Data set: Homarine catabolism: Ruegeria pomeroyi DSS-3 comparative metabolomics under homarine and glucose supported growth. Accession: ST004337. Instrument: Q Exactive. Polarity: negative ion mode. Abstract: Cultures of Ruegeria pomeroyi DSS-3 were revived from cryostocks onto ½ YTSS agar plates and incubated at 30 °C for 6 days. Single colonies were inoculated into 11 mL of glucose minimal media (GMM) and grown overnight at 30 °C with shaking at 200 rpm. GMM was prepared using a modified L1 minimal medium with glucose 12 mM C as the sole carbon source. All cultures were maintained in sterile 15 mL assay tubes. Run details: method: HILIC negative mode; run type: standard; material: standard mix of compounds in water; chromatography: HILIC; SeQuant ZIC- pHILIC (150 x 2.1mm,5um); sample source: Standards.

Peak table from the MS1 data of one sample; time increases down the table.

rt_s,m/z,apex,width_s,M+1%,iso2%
556,61.0262,4.4e4,27,-,-
556,157.0113,4.1e4,21,-,-
557,287.0773,1.7e5,17,-,-
557,170.9961,6.3e4,32,-,-
557,94.0286,6.0e4,17,-,-
557,226.8401,5.8e4,46,-,-
557,157.0862,4.6e4,15,-,-
557,130.0863,4.3e4,34,-,-
557,441.1878,4.1e4,13,-,-
558,215.0921,1.4e5,17,-,-
558,129.0295,4.2e4,10,-,-
559,90.9701,4.3e5,4,-,-
559,66.0085,3.9e5,5,-,-
559,146.0714,3.8e5,4,-,-
559,121.0508,3.4e5,11,-,-
559,72.9919,2.4e5,5,-,-
559,232.9243,1.8e5,19,-,-
559,123.9010,1.5e5,6,-,-
559,114.0185,1.4e5,11,-,-
559,112.0141,1.1e5,5,-,-
559,139.0503,9.3e4,6,-,-
559,113.0345,9.0e4,16,-,-
559,116.0342,8.9e4,5,-,-
559,140.0455,7.7e4,7,-,-
559,127.0502,7.6e4,12,-,-
559,87.0188,7.6e4,12,-,-
559,138.0299,7.0e4,13,-,-
559,150.0299,6.7e4,42,-,-
559,140.9646,6.7e4,6,-,-
559,88.9868,5.9e4,17,-,-
559,123.9695,5.3e4,6,-,-
559,134.9595,5.2e4,8,-,-
559,93.0446,4.2e4,7,-,-
559,103.9978,4.1e4,12,-,-
559,84.9895,3.7e4,11,-,-
560,61.0263,5.5e4,45,-,-
560,110.0236,4.6e4,26,-,-
560,165.0410,1.1e5,16,-,-
560,113.0596,9.1e4,24,-,-
560,69.0082,9.0e4,25,-,-
560,230.1041,4.0e4,7,-,-
561,242.1036,6.4e4,29,-,-
561,188.1055,4.8e4,20,-,-
562,157.0502,3.0e5,27,-,-
562,374.1365,8.5e4,14,-,-
562,201.1002,7.6e4,21,-,-
562,83.0126,7.0e4,14,-,-
563,216.1236,4.0e5,17,13,-
563,361.0740,2.7e5,15,22,-
563,209.0903,1.8e5,15,-,-
563,214.0813,1.4e5,17,-,-
563,61.0360,1.1e5,5,-,-
563,352.1545,4.6e4,8,-,-
564,260.1139,1.4e5,23,-,-
564,109.5406,8.6e4,12,-,-
564,160.0507,6.9e4,23,-,-
564,203.0927,6.9e4,22,-,-
565,213.0883,6.2e4,10,-,-
566,338.0040,2.4e5,17,15,-
566,166.0336,9.4e4,13,-,-
566,241.0691,9.2e4,11,-,-
566,186.0200,7.1e4,11,-,-
566,375.2247,6.9e4,6,-,-
567,61.0025,1.3e5,4,-,-
567,397.2065,6.0e4,11,-,-
567,145.0973,5.4e4,11,-,-
567,227.0882,4.9e4,11,-,-
568,115.0057,5.2e4,21,-,-
569,249.0830,5.0e4,19,-,-
569,188.1063,3.9e4,11,-,-
570,221.0913,6.7e4,10,-,-
570,82.0479,4.8e4,67,-,-
570,88.0028,1.1e5,35,-,-
570,107.0371,4.7e4,8,-,-
570,96.9685,3.5e4,9,-,-
571,122.0348,1.6e5,13,-,-
571,133.0396,9.2e4,10,-,-
571,166.0614,6.6e4,9,-,-
571,162.0777,5.4e4,9,-,-
571,191.0932,5.1e4,24,-,-
571,110.0429,5.0e4,17,-,-
571,238.1274,4.9e4,17,-,-
571,196.0621,4.1e4,5,-,-
572,156.0558,5.3e4,7,-,-
572,78.9177,4.6e4,20,-,-
573,87.0187,4.1e4,16,-,-
573,179.0565,4.0e4,13,-,-
574,162.9592,5.6e4,18,-,-
575,174.9540,9.6e4,14,-,-
576,87.0439,1.4e5,98,-,-
576,122.9664,4.9e4,34,-,-
576,311.1686,4.5e4,11,-,-
576,156.9428,4.4e4,18,-,-
576,61.0271,4.1e4,5,-,-
577,183.0669,7.0e4,9,-,-
577,194.9392,6.7e4,26,-,-
577,201.0773,6.6e4,14,-,-
578,180.9574,6.6e4,15,-,-
578,78.9657,4.3e4,81,-,-
578,96.9589,4.1e4,12,-,-
579,232.9243,1.0e5,18,-,-
579,234.9323,3.6e4,7,-,-
580,173.9567,1.3e5,27,-,-
580,77.9684,6.1e4,31,-,-
580,246.9298,3.7e4,12,-,-
580,228.9316,3.6e4,10,-,-
581,100.9844,1.4e5,134,-,-
581,166.9565,5.8e4,7,-,-
581,101.0344,3.8e4,16,-,-
584,66.0085,2.6e5,4,-,-
584,147.0666,1.9e5,8,-,-
584,93.0082,1.4e5,5,-,-
584,146.0350,8.6e4,7,-,-
584,216.0886,8.0e4,4,-,-
584,225.0889,7.2e4,39,-,-
584,191.0932,7.2e4,6,-,-
584,133.0591,6.1e4,6,-,-
584,174.0775,5.9e4,6,-,-
584,98.0348,5.7e4,16,-,-
584,104.0242,4.9e4,16,-,-
584,228.0887,4.2e4,7,-,-
584,211.2770,3.6e4,8,-,-
584,206.0464,3.6e4,13,-,-
585,171.1018,4.2e4,19,-,-
587,287.0772,1.3e5,7,-,-
587,204.0886,4.3e4,8,-,-
587,283.6293,3.9e4,22,-,-
588,405.0961,1.1e5,25,-,-
588,95.9749,1.1e5,8,-,-
588,205.0719,6.7e4,23,-,-
588,92.0493,6.3e4,60,-,-
588,226.8337,5.4e4,26,-,-
589,243.0359,9.1e4,21,-,-
589,134.0462,8.8e4,38,-,-
590,225.0376,3.1e5,17,-,-
590,283.0287,6.9e4,18,-,-
591,266.0518,1.4e5,13,-,-
591,61.0036,7.8e4,14,-,-
591,226.8295,4.9e4,6,-,-
592,171.0668,4.0e5,9,-,-
592,148.0506,3.9e5,11,-,-
592,163.0617,3.8e5,11,-,-
592,66.0085,3.7e5,5,-,-
592,123.0552,3.6e5,11,-,-
592,131.0353,3.5e5,6,-,-
592,110.0348,3.4e5,9,-,-
592,122.0348,3.3e5,7,-,-
592,65.9973,3.3e5,5,-,-
592,159.0667,3.0e5,10,-,-
592,124.0505,2.9e5,12,-,-
592,107.0239,2.7e5,6,-,-
592,95.0238,2.5e5,6,-,-
592,138.0662,2.5e5,11,-,-
592,108.0191,2.2e5,4,-,-
592,173.0823,2.0e5,7,-,-
592,125.0345,2.0e5,5,-,-
592,99.0188,1.8e5,6,-,-
592,69.0081,1.6e5,6,-,-
592,97.0395,1.6e5,11,-,-
592,149.0459,1.6e5,6,-,-
592,198.0779,1.5e5,7,-,-
592,202.0728,1.5e5,15,-,-
592,108.0556,1.4e5,6,-,-
592,217.0714,1.4e5,22,-,-
592,99.0075,1.3e5,20,-,-
592,67.0289,1.2e5,22,-,-
592,100.9449,1.2e5,161,-,-
592,96.0555,1.2e5,14,-,-
592,187.0617,1.2e5,12,-,-
592,216.0886,1.1e5,11,-,-
592,140.0455,1.1e5,10,-,-
592,161.0456,1.1e5,12,-,-
592,84.0191,1.0e5,11,-,-
592,166.0614,9.7e4,21,-,-
592,135.0302,9.6e4,10,-,-
592,113.0345,9.4e4,6,-,-
592,135.0554,8.7e4,16,-,-
592,146.0350,8.0e4,18,-,-
592,151.0616,6.9e4,19,-,-
592,110.0235,5.8e4,16,-,-
592,96.9589,4.6e4,8,-,-
592,146.0237,4.4e4,8,-,-
593,407.1194,1.5e5,8,-,-
593,377.0214,1.1e5,18,-,-
593,429.1018,9.2e4,10,-,-
593,151.0504,6.5e4,17,-,-
593,200.0409,6.4e4,19,-,-
593,143.0533,5.7e4,17,-,-
593,226.0411,4.5e4,11,-,-
593,281.2487,4.1e4,17,-,-
594,116.0705,3.6e5,15,-,-
594,61.0359,1.3e5,10,-,-
594,173.0459,1.0e5,10,-,-
594,201.0768,9.7e4,20,-,-
594,184.0621,8.9e4,22,-,-
594,103.9977,4.4e4,13,-,-
594,130.0400,4.1e5,9,-,-
594,118.0399,3.7e5,9,-,-
594,134.0349,3.5e5,11,-,-
594,150.0663,3.1e5,12,-,-
